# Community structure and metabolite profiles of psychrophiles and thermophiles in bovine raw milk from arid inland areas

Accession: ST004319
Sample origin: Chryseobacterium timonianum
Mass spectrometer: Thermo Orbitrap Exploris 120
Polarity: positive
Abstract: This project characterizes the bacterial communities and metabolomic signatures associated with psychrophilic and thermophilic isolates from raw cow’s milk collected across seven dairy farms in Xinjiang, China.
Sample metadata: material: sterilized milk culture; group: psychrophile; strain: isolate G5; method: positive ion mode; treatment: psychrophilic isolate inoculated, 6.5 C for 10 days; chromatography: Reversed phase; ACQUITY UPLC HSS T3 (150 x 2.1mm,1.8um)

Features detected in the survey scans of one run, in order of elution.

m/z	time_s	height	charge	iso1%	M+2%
230.212	303	7.7e4	-	-	-
228.269	303	7.0e4	-	-	-
369.201	303	4.1e4	-	-	-
232.191	303	5.5e4	-	-	-
263.163	303	3.7e4	-	-	-
406.354	303	1.1e5	-	-	-
478.354	303	4.2e4	-	-	-
339.142	304	5.2e4	-	-	-
301.199	304	1.2e5	-	-	-
279.217	304	6.4e4	-	-	-
450.380	304	5.7e4	-	-	-
455.226	304	3.7e4	-	-	-
307.141	304	5.0e4	-	-	-
219.175	304	3.7e4	-	-	-
238.142	305	1.5e5	-	-	-
376.203	305	4.8e4	-	-	-
170.118	305	4.3e4	-	-	-
216.160	305	1.3e5	1	13	-
197.154	306	4.5e4	-	-	-
171.102	306	4.4e4	-	-	-
179.143	306	4.0e4	-	-	-
265.178	306	3.8e4	-	-	-
341.142	306	1.2e5	1	17	24
310.238	306	8.1e4	-	-	-
340.134	306	5.5e4	-	-	-
233.190	306	5.3e4	-	-	-
243.207	306	5.1e4	-	-	-
317.280	306	4.4e4	-	-	-
190.126	306	1.2e5	-	-	-
376.812	306	6.4e4	2	49	-
213.114	306	3.7e4	-	-	-
235.131	307	1.8e5	1	14	-
195.138	307	1.4e5	-	-	-
213.149	307	5.8e4	-	-	-
245.734	307	3.7e4	-	-	-
230.175	307	4.7e4	-	-	-
173.165	308	5.4e4	-	-	-
296.257	308	1.7e5	1	18	-
651.009	308	5.9e4	-	-	-
415.202	308	4.0e4	-	-	-
